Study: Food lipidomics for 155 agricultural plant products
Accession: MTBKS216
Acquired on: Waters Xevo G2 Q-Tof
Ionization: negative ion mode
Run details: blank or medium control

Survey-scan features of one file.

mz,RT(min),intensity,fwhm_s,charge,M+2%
195.808,8.43,8.5e2,6,-,-
189.855,8.44,5.8e2,2,-,-
146.967,8.45,5.7e2,8,-,-
176.842,8.46,1.9e3,4,-,-
146.962,8.46,9.7e2,3,-,-
109.040,8.48,9.3e2,5,-,-
320.719,8.49,8.2e2,5,-,-
299.203,8.49,6.3e2,2,-,-
158.892,8.49,7.3e2,2,-,-
219.845,8.52,6.2e2,5,-,-
109.041,8.56,7.4e2,3,1,-
144.879,8.56,6.5e2,1,-,-
322.718,8.59,5.9e2,2,-,-
142.882,8.61,1.1e3,2,-,-
144.882,8.65,6.6e2,8,-,-
176.843,8.66,2.0e3,30,-,-
109.040,8.67,7.8e2,4,-,-
180.840,8.69,1.5e3,23,-,-
146.967,8.72,9.5e2,2,-,-
197.806,8.76,6.5e2,3,-,-
146.964,8.77,6.2e2,3,-,-
320.712,8.80,5.9e2,4,-,-
142.883,8.80,6.2e2,2,-,-
322.718,8.84,8.1e2,4,-,-
219.844,8.85,1.1e3,3,-,-
197.808,8.88,7.2e2,7,-,-
180.840,8.94,1.4e3,7,-,-
322.718,8.94,7.0e2,3,-,-
176.846,8.96,2.2e3,2,-,-
109.040,8.96,7.2e2,7,-,-
146.964,8.98,5.8e2,4,-,-
320.718,8.99,1.0e3,3,-,-
320.720,9.08,7.7e2,5,-,-
109.041,9.08,9.3e2,3,-,-
180.840,9.09,1.6e3,18,-,-
221.844,9.09,6.9e2,4,-,-
109.042,9.14,7.8e2,5,-,-
176.844,9.14,2.3e3,93,-,-
320.711,9.15,6.2e2,4,-,-
144.882,9.16,6.6e2,5,-,-
176.842,9.17,1.9e3,2,-,-
146.964,9.17,7.2e2,7,-,-
322.719,9.17,6.1e2,4,-,-
320.715,9.22,6.0e2,4,-,-
197.808,9.23,6.9e2,10,-,-
100.931,9.24,6.9e2,1,-,-
491.356,9.25,6.9e2,1,-,-
180.839,9.30,1.5e3,8,-,-
322.714,9.31,6.8e2,6,-,-
109.040,9.38,1.3e3,3,-,-
299.200,9.38,6.0e2,5,-,-
219.845,9.39,7.2e2,3,-,-
320.711,9.44,7.0e2,2,-,-
197.807,9.47,6.9e2,7,-,-
299.195,9.49,1.0e3,2,-,-
195.812,9.50,9.0e2,2,-,-
199.809,9.52,6.3e2,4,-,-
109.041,9.54,9.2e2,5,-,-
146.966,9.57,8.9e2,3,-,-
109.044,9.57,8.0e2,2,-,-
299.203,9.58,1.0e3,7,-,-
180.840,9.59,1.6e3,11,-,-
142.881,9.60,9.4e2,1,-,-
320.714,9.61,6.8e2,2,-,-
109.041,9.62,1.1e3,2,-,-
322.713,9.66,6.2e2,4,-,-
320.716,9.67,8.9e2,2,-,-
109.042,9.68,1.3e3,3,-,-
195.809,9.70,7.4e2,2,-,-
180.841,9.70,1.6e3,10,-,-
142.881,9.73,8.2e2,3,-,-
299.203,9.75,8.6e2,4,-,-
180.841,9.81,1.6e3,17,-,-
221.845,9.82,5.8e2,3,-,-
320.720,9.82,6.2e2,4,-,-
146.968,9.84,7.8e2,2,-,-
144.882,9.85,8.0e2,4,-,-
197.811,9.91,6.7e2,4,-,-
320.715,9.91,7.6e2,4,-,-
162.892,9.92,5.8e2,2,-,-
299.205,9.93,6.6e2,3,-,-
178.842,9.96,3.5e3,213,-,-
195.811,9.97,7.6e2,4,-,-
144.878,9.97,8.6e2,2,-,-
197.809,9.98,6.3e2,7,-,-
299.201,10.01,9.3e2,5,-,-
144.881,10.05,6.0e2,2,-,-
109.041,10.06,6.9e2,4,-,-
320.720,10.07,5.9e2,4,-,-
219.848,10.07,6.7e2,3,-,-
146.967,10.08,6.7e2,4,-,-
144.881,10.10,6.1e2,2,-,-
109.041,10.11,7.5e2,5,-,-
107.024,10.12,7.3e2,1,-,-
320.719,10.17,6.7e2,7,-,-
142.882,10.19,8.8e2,2,-,-
195.813,10.20,5.8e2,13,-,-
299.200,10.20,6.5e2,7,-,-
197.809,10.21,6.4e2,7,-,-
180.842,10.25,1.1e3,3,-,-
146.965,10.25,7.7e2,2,-,-
322.716,10.26,5.7e2,9,-,-
100.932,10.28,6.5e2,1,-,-
197.807,10.29,7.0e2,2,-,-
197.808,10.31,7.5e2,2,-,-
144.883,10.31,5.8e2,4,-,-
299.203,10.32,7.7e2,7,-,-
109.040,10.33,6.0e2,4,-,-
197.813,10.35,6.7e2,1,-,-
180.840,10.36,1.6e3,17,-,-
322.717,10.38,7.7e2,3,-,-
197.812,10.41,5.8e2,2,-,-
142.883,10.44,5.9e2,4,-,-
146.967,10.45,6.3e2,2,-,-
320.717,10.49,8.5e2,5,-,-
485.279,10.50,8.7e2,2,-,-
197.807,10.54,1.0e3,2,-,-
146.967,10.54,6.0e2,6,-,-
180.840,10.55,2.0e3,10,-,-
144.880,10.55,7.2e2,2,-,-
299.205,10.56,8.8e2,6,-,-
322.713,10.57,8.4e2,6,-,-
320.722,10.59,9.0e2,4,-,-
197.809,10.59,7.1e2,5,-,-
322.718,10.61,6.2e2,4,-,-
195.809,10.64,7.3e2,3,-,-
146.968,10.72,6.6e2,4,-,-
197.809,10.74,6.9e2,4,-,-
322.718,10.75,6.6e2,2,-,-
197.812,10.77,6.2e2,2,-,-
176.845,10.80,1.4e3,2,-,-
109.041,10.80,9.3e2,6,-,-
299.205,10.80,6.0e2,2,-,-
320.719,10.81,6.3e2,4,-,-
176.844,10.85,2.2e3,3,-,-
320.710,10.86,9.2e2,1,-,-
109.042,10.89,5.9e2,3,-,-
100.933,10.89,5.8e2,2,-,-
322.715,10.90,6.3e2,6,-,-
299.201,10.92,7.6e2,10,-,-
219.839,10.92,7.8e2,2,-,-
144.876,10.93,1.1e3,2,-,-
221.842,10.93,6.6e2,3,-,-
197.808,10.93,6.6e2,4,-,-
322.712,11.00,7.7e2,2,-,-
109.042,11.00,9.9e2,1,-,-
142.886,11.01,5.8e2,2,-,-
299.204,11.03,7.8e2,5,-,-
138.021,11.09,5.8e2,2,-,-
197.810,11.14,6.4e2,7,-,-
144.884,11.16,9.1e2,2,-,-
255.818,11.16,5.7e2,1,-,-
109.041,11.16,9.1e2,2,-,-
299.204,11.17,6.4e2,4,-,-
322.714,11.17,8.2e2,2,-,-
146.969,11.20,5.8e2,2,-,-
322.717,11.21,6.6e2,1,-,-
109.040,11.22,8.4e2,4,-,-
322.715,11.28,5.9e2,4,-,-
144.883,11.29,7.2e2,2,-,-
146.966,11.32,7.2e2,8,-,-
299.200,11.33,7.3e2,4,-,-
197.807,11.35,7.9e2,6,-,-
109.040,11.36,8.1e2,7,-,-
299.201,11.37,6.8e2,6,-,-
322.718,11.40,5.9e2,8,-,-
197.807,11.41,6.2e2,7,-,-
195.811,11.43,6.1e2,4,-,-
219.849,11.44,6.2e2,2,-,-
146.963,11.51,6.5e2,5,-,-
176.844,11.53,2.1e3,42,-,-
197.809,11.54,6.9e2,5,-,-
322.713,11.54,5.8e2,2,-,-
320.716,11.61,6.2e2,6,-,-
176.845,11.63,1.7e3,4,-,-
144.880,11.63,6.4e2,4,-,-
109.040,11.65,8.2e2,3,-,-
180.837,11.70,1.6e3,4,-,-
109.042,11.72,9.4e2,4,-,-
197.808,11.73,7.1e2,2,-,-
320.717,11.73,6.8e2,2,-,-
180.838,11.77,1.2e3,4,-,-
320.721,11.77,6.7e2,1,-,-
146.962,11.78,5.8e2,1,-,-
221.840,11.82,7.8e2,2,-,-
299.200,11.82,5.8e2,4,-,-
146.963,11.83,6.9e2,1,-,-
322.714,11.83,7.2e2,2,-,-
146.969,11.84,6.4e2,2,-,-
195.811,11.85,6.3e2,5,-,-
106.039,11.85,6.2e2,2,-,-
219.846,11.86,6.2e2,4,-,-
144.881,11.90,7.5e2,7,-,-
197.808,11.94,8.8e2,3,-,-
320.717,11.95,6.2e2,10,-,-
197.811,11.96,6.8e2,2,-,-
219.843,11.99,1.1e3,4,-,-
109.040,12.00,7.7e2,13,-,-
299.204,12.00,6.9e2,2,-,-
146.967,12.01,6.3e2,3,-,-
